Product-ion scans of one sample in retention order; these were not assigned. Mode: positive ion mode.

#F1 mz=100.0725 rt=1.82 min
# very strong [over 70%]
100.0763
# weak [up to 10%]
95.9995; 96.1290

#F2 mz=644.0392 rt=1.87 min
# very strong [over 70%]
138.0528; 259.9935; 359.0760; 369.9703; 432.9354; 460.9060; 478.0623; 500.0127; 525.2510; 597.6105; 640.9965
# strong [30 to 70%]
205.0169; 222.0739; 445.9965

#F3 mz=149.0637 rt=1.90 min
# very strong [over 70%]
149.0602
# medium [10 to 30%]
105.0322
# weak [up to 10%]
90.9634; 108.9446; 125.0277; 132.0055; 135.0447; 138.0375; 146.0327

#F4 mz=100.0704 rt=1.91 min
# very strong [over 70%]
83.0847
# strong [30 to 70%]
90.9478

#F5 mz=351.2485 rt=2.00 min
# very strong [over 70%]
206.1199
# strong [30 to 70%]
351.2504
# medium [10 to 30%]
128.1110; 149.0610; 207.1205
# weak [up to 10%]
78.0326; 80.0584; 107.0481; 140.0711; 154.0938; 178.0499; 191.9672; 206.0836; 349.2878

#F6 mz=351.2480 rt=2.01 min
# very strong [over 70%]
206.1184
# medium [10 to 30%]
207.1242
# weak [up to 10%]
86.0953; 107.0435; 120.0836; 124.9895; 128.1010; 136.0741; 149.0603; 205.1334; 253.1252; 263.0851; 333.2228; 335.2174

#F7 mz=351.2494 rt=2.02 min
# very strong [over 70%]
206.1173
# medium [10 to 30%]
204.0463; 207.1210; 208.1241; 339.0152; 351.2529
# weak [up to 10%]
107.0425; 117.0881; 128.1064; 133.0845; 237.1036; 277.2061; 318.0349; 349.1834

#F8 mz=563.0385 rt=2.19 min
# very strong [over 70%]
293.0148
# medium [10 to 30%]
156.0117; 271.0364; 294.0208
# weak [up to 10%]
212.0170; 233.0972; 292.9692; 295.0064; 311.0158; 321.0625; 326.9971; 363.0022; 373.1143; 518.9423

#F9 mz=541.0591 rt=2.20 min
# very strong [over 70%]
271.0340
# strong [30 to 70%]
156.0129
# medium [10 to 30%]
272.0344; 308.9800
# weak [up to 10%]
92.0494; 200.9570; 253.9553; 273.0241; 366.0163; 366.1660; 384.7442; 435.9893; 454.3637; 496.8884

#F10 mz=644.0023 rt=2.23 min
# very strong [over 70%]
265.0732; 335.0449; 381.9964; 392.4595; 597.0232; 602.0196
# strong [30 to 70%]
103.0363; 149.0632; 180.9721; 208.0630; 392.9608; 540.0080; 622.0259; 642.0126

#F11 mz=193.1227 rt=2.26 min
# very strong [over 70%]
133.1010
# strong [30 to 70%]
193.1234
# medium [10 to 30%]
91.0516; 120.0816; 131.0765; 135.0457; 146.0587
# weak [up to 10%]
93.0698; 106.0739; 140.9826; 147.1193; 164.9818; 176.0683; 181.9950

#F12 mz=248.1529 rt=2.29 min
# very strong [over 70%]
225.0909; 248.1532
# medium [10 to 30%]
112.1124; 155.1189; 226.0940; 229.2026; 240.1421
# weak [up to 10%]
84.0804; 113.0695; 119.0501; 120.0554; 129.1394; 181.0618; 230.2058

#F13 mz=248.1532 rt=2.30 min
# very strong [over 70%]
225.0924; 248.1528
# strong [30 to 70%]
229.2040
# medium [10 to 30%]
112.1120; 155.1191; 226.0955; 227.1495; 240.1405
# weak [up to 10%]
119.0483; 120.0557; 156.1220; 163.0396; 230.2056; 239.1070

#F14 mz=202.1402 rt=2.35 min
# very strong [over 70%]
202.1391
# medium [10 to 30%]
125.0830; 126.0944; 140.1009; 193.0999; 195.1131
# weak [up to 10%]
102.9706; 110.0568; 120.0797; 146.0812; 156.1830; 173.1420; 175.0856; 193.1348

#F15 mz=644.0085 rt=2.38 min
# very strong [over 70%]
644.0109
# medium [10 to 30%]
384.1077; 496.2925; 552.2123; 567.2822
# weak [up to 10%]
108.0593; 285.1125; 306.0919; 381.4181; 403.1139; 410.0539; 435.8640; 466.5637; 541.5862

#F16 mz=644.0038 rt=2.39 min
# very strong [over 70%]
644.0042
# medium [10 to 30%]
205.0146
# weak [up to 10%]
205.1502; 297.0999; 357.9320; 376.0220; 397.1373; 490.5129; 514.9148; 526.5706; 543.6143; 596.5483; 641.3101; 641.4818

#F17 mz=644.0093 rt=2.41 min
# very strong [over 70%]
644.0066
# medium [10 to 30%]
125.0711; 172.9540; 208.0744; 337.1057
# weak [up to 10%]
163.0346; 264.0294; 333.2043; 387.0945; 405.4518; 474.9657; 490.7812; 550.0437; 558.3920

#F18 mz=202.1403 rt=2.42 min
# very strong [over 70%]
202.1415
# strong [30 to 70%]
125.0826; 140.0996; 195.1140
# medium [10 to 30%]
124.0719; 126.0920; 141.0956; 149.9718; 166.0850; 175.0825; 180.1051; 187.0557; 192.0878; 194.1017

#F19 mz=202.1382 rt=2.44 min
# very strong [over 70%]
202.1421
# strong [30 to 70%]
195.1150
# medium [10 to 30%]
124.0781; 125.0822; 126.0900; 140.0998; 180.1080
# weak [up to 10%]
83.0898; 123.0694; 133.0874; 138.0888; 166.0841; 178.0864; 193.1004

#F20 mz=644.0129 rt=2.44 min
# very strong [over 70%]
644.0126
# medium [10 to 30%]
297.9537; 498.6703; 508.2168; 623.2346; 641.1788
# weak [up to 10%]
188.0362; 354.9180; 365.0307; 470.5607; 486.1656; 489.0518; 495.0872; 498.4990

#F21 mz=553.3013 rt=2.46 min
# very strong [over 70%]
553.3034
# medium [10 to 30%]
100.0774
# weak [up to 10%]
129.1356; 175.0389; 240.1512; 241.0918; 267.1530; 290.9901; 337.1066; 338.1098; 377.1356; 437.2017; 438.2016; 511.0988

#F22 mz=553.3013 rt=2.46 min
# very strong [over 70%]
553.3034
# medium [10 to 30%]
171.1536
# weak [up to 10%]
100.0764; 173.1462; 186.1148; 245.2425; 306.8416; 337.1075; 348.0992; 365.1513; 379.2425; 409.0169; 437.2178; 514.6660

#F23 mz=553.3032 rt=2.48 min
# very strong [over 70%]
553.3018
# medium [10 to 30%]
171.1487; 175.8851; 337.1055; 393.9808; 494.0796
# weak [up to 10%]
203.0475; 209.1155; 217.0684; 311.2122; 332.6542; 388.7497; 407.0539; 468.9409

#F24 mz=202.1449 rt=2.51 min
# very strong [over 70%]
125.0843; 126.0899; 180.1038
# strong [30 to 70%]
124.0757; 134.0958; 140.0996; 147.0924; 160.1120; 162.0908; 166.0886; 168.0833; 177.9863; 195.1149
# medium [10 to 30%]
84.0806

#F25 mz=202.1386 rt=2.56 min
# very strong [over 70%]
202.1385
# strong [30 to 70%]
125.0841; 126.0902
# medium [10 to 30%]
84.0803; 127.0937; 140.0984; 155.9686; 180.0972; 194.1026; 195.1115
# weak [up to 10%]
109.0652; 177.0972; 177.9879; 179.0614

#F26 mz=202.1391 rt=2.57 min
# very strong [over 70%]
202.1390
# medium [10 to 30%]
125.0843; 126.0908; 140.0995; 195.1146
# weak [up to 10%]
108.0816; 110.0592; 124.0758; 147.0907; 180.1078; 183.8334; 193.0947; 196.1167; 199.0728

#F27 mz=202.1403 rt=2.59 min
# very strong [over 70%]
202.1409
# strong [30 to 70%]
125.0834; 126.0912; 195.1148
# medium [10 to 30%]
110.0604; 132.0787; 147.0939; 199.0671
# weak [up to 10%]
108.0810; 127.0696; 137.8275; 167.1033; 180.1140; 181.0643

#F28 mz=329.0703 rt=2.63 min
# very strong [over 70%]
149.0589
# strong [30 to 70%]
329.0750
# medium [10 to 30%]
166.9806; 167.0310; 191.9330; 209.0878; 229.0335; 235.0832; 282.1321
# weak [up to 10%]
109.0870; 177.0576; 213.0601; 248.2460; 303.0787

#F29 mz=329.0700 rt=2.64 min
# very strong [over 70%]
149.0600
# strong [30 to 70%]
329.0675
# medium [10 to 30%]
151.0565; 211.0204; 229.0407; 272.0567; 305.1852; 311.0609; 327.0312
# weak [up to 10%]
153.0805; 181.0939; 208.9713; 209.0191; 305.1105

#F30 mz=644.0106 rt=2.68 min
# very strong [over 70%]
644.0167
# medium [10 to 30%]
641.0088
# weak [up to 10%]
154.0952; 187.1170; 187.1700; 329.1440; 349.0868; 387.1762; 410.2862; 433.4041; 440.9488; 470.1269; 532.1087; 642.2319

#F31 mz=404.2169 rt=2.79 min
# very strong [over 70%]
404.2187
# strong [30 to 70%]
280.1412
# medium [10 to 30%]
337.1023; 359.0056; 362.0150; 369.1182; 374.0294; 386.2024
# weak [up to 10%]
87.0572; 161.1116; 249.1629; 262.1327; 323.0692; 335.1490

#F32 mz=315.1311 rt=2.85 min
# very strong [over 70%]
149.0595
# medium [10 to 30%]
105.0326; 150.0630; 315.1313
# weak [up to 10%]
118.8852; 121.0692; 147.0868; 148.0573; 148.1960; 182.0531; 213.1584; 256.1650; 275.1103

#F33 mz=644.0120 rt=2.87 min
# very strong [over 70%]
644.0083
# medium [10 to 30%]
233.0523; 282.0572; 330.1817; 509.5638; 543.2677; 566.2325; 570.4816
# weak [up to 10%]
199.1044; 233.9261; 270.1043; 312.0366; 547.2476; 640.9983

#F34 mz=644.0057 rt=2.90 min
# very strong [over 70%]
644.0137
# medium [10 to 30%]
221.1822
# weak [up to 10%]
178.0620; 267.1707; 278.1031; 339.0370; 381.1501; 382.9884; 476.7766; 514.8743; 515.4264; 525.2023; 541.5997; 565.0566

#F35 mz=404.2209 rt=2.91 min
# very strong [over 70%]
404.2165
# medium [10 to 30%]
147.0978; 193.0937; 270.0739; 280.1406; 336.2238; 402.2050
# weak [up to 10%]
99.9868; 167.9335; 247.9839; 267.0468; 368.9786; 382.0837; 389.0786

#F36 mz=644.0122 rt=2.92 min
# very strong [over 70%]
644.0166
# medium [10 to 30%]
184.1110; 301.1285
# weak [up to 10%]
234.9592; 303.1958; 327.1793; 456.5595; 482.5415; 490.2274; 512.2160; 540.0229; 603.3283; 613.3386; 641.0096

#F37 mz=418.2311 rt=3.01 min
# very strong [over 70%]
418.2351
# strong [30 to 70%]
294.1555
# medium [10 to 30%]
167.0701; 193.0934; 247.0940; 277.1426; 293.1473; 295.1646
# weak [up to 10%]
194.0832; 241.1577; 248.0397; 319.0308; 369.1422; 416.2150

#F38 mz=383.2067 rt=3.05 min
# very strong [over 70%]
259.1330; 383.2100
# strong [30 to 70%]
260.1250
# medium [10 to 30%]
183.0936; 186.0983
# weak [up to 10%]
137.0875; 173.0977; 199.1208; 200.1174; 212.1196; 213.9638; 243.0121; 258.1232; 381.1383

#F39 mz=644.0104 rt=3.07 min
# very strong [over 70%]
644.0056
# medium [10 to 30%]
136.0406; 143.1116; 173.1031; 229.1516; 307.0581; 337.1136; 348.1428; 362.1952; 483.0998; 514.0339; 641.3431
# weak [up to 10%]
182.0120; 364.9439

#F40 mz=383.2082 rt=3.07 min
# very strong [over 70%]
259.1325
# strong [30 to 70%]
383.2039
# medium [10 to 30%]
260.1322
# weak [up to 10%]
166.1026; 174.1001; 186.1036; 197.1130; 201.1146; 244.1058; 246.1221; 247.9356; 258.1236; 261.1353; 381.1986

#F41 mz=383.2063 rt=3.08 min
# very strong [over 70%]
259.1310
# strong [30 to 70%]
260.1303; 383.2074
# weak [up to 10%]
172.0988; 184.0907; 186.1002; 190.0431; 197.1106; 198.1005; 200.1168; 201.1167; 234.0499; 244.1087; 258.1248

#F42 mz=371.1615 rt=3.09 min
# very strong [over 70%]
371.1595
# medium [10 to 30%]
171.0554; 281.0767
# weak [up to 10%]
161.0594; 229.1640; 237.1327; 269.0804; 294.0232; 297.9949; 302.2066; 339.9979; 368.9059; 369.1282; 369.2211

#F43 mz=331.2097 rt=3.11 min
# very strong [over 70%]
149.0609; 331.2109
# medium [10 to 30%]
150.0637; 329.1968
# weak [up to 10%]
86.0352; 99.0801; 140.0604; 195.0899; 213.0787; 238.1072; 239.1001; 254.9953; 281.0283; 313.2223

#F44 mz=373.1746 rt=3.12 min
# very strong [over 70%]
373.1731
# medium [10 to 30%]
149.0571; 204.0599; 206.0532; 371.1685
# weak [up to 10%]
172.9536; 184.0163; 213.1436; 229.9298; 270.9757; 310.7880; 315.1179; 348.0054; 365.2215

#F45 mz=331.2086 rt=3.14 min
# very strong [over 70%]
331.2080
# strong [30 to 70%]
149.0598
# weak [up to 10%]
99.0460; 148.0756; 150.0623; 238.1109; 246.1609; 260.0580; 264.9443; 267.1455; 270.1876; 289.1025; 315.1331; 329.1934

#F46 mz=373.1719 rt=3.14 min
# very strong [over 70%]
373.1743
# medium [10 to 30%]
149.0578; 204.0587; 229.9238; 349.0029; 371.1626
# weak [up to 10%]
148.1223; 206.0394; 290.9492; 309.8026; 311.8550; 319.9924; 350.0239; 371.2016

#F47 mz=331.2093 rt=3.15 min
# very strong [over 70%]
149.0598; 331.2092
# medium [10 to 30%]
329.1940
# weak [up to 10%]
105.0373; 124.0741; 184.0912; 191.0812; 224.9891; 249.1354; 299.9893; 314.8892; 329.0911; 329.1335; 329.1651

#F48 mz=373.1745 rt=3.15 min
# very strong [over 70%]
373.1733
# medium [10 to 30%]
149.0545; 182.0774; 233.0877; 271.9388; 347.9303; 348.0083; 354.2039; 360.0064
# weak [up to 10%]
208.9160; 241.9419; 264.8748; 359.1633; 371.2094

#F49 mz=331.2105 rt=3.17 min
# very strong [over 70%]
149.0604; 331.2089
# medium [10 to 30%]
105.0342; 150.0591; 329.1927
# weak [up to 10%]
143.0744; 160.1098; 185.0829; 192.9144; 255.1109; 270.1947; 290.0233; 312.0368; 314.0512

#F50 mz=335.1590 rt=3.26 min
# very strong [over 70%]
257.1295; 303.1335
# strong [30 to 70%]
229.1317
# medium [10 to 30%]
208.1289; 212.1061; 227.0797; 258.1359; 268.0996; 284.1115; 285.1266; 303.0921; 304.1309
# weak [up to 10%]
156.0615; 167.1416

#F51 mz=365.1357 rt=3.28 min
# very strong [over 70%]
365.1366
# weak [up to 10%]
146.1152; 165.0741; 197.1103; 214.0778; 280.0549; 282.1281; 307.1252; 319.1547; 333.0662; 334.1692; 339.2110; 339.9434; 359.2536

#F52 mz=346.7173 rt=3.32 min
# very strong [over 70%]
346.7181
# strong [30 to 70%]
84.0816; 86.0968; 115.9999; 125.0834; 166.0853; 246.0546; 249.2378; 254.1277; 276.1679
# medium [10 to 30%]
108.0838; 205.0547; 285.0383; 327.1329

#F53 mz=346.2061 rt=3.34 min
# very strong [over 70%]
125.0825; 164.0703; 276.1728
# strong [30 to 70%]
126.0892; 130.0689; 141.0506; 184.1099; 191.0699; 191.9975; 199.0858; 262.1811; 293.2132; 312.0691; 338.6840

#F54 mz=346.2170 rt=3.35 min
# very strong [over 70%]
84.0810; 166.0893
# strong [30 to 70%]
86.0949; 105.0387; 125.0828; 129.1074; 136.0791; 164.0786; 191.0816; 203.1159; 220.9802; 284.1747; 287.2014; 322.7919

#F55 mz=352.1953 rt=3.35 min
# very strong [over 70%]
182.0814
# strong [30 to 70%]
164.0718
# medium [10 to 30%]
124.0763; 136.0756; 165.0735
# weak [up to 10%]
183.0825

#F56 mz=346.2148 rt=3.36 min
# very strong [over 70%]
346.2160
# medium [10 to 30%]
124.0756; 125.0839; 276.1717
# weak [up to 10%]
126.0921; 148.0805; 166.0889; 182.0827; 234.1070; 248.1645; 276.1389; 279.0668; 284.1695; 301.1270

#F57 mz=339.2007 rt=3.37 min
# very strong [over 70%]
337.1044
# medium [10 to 30%]
339.2044

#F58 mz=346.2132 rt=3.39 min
# very strong [over 70%]
346.2099
# strong [30 to 70%]
125.0832
# medium [10 to 30%]
106.0360; 116.0721; 140.0724; 184.0987; 187.1033; 196.0760; 227.1277; 284.1725; 301.1163; 324.9420
# weak [up to 10%]
270.0366; 273.2222

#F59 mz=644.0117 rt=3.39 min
# very strong [over 70%]
644.0094
# medium [10 to 30%]
120.0805; 174.0908; 311.0807; 622.0408; 641.3058
# weak [up to 10%]
226.9878; 294.2088; 439.0627; 454.2529; 466.1795; 548.9976; 640.9976; 641.0337

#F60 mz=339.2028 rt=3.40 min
# very strong [over 70%]
337.1047
# medium [10 to 30%]
339.2063
# weak [up to 10%]
125.0849

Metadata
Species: Homo sapiens
Instrument: impact
Time: day 6
Method: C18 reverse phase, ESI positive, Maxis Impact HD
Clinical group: healthy
Extract: ethanol-water (9:1)
Material: feces
Project: Malawi Legume Study
Keywords: Stool, metabolomics
Accession: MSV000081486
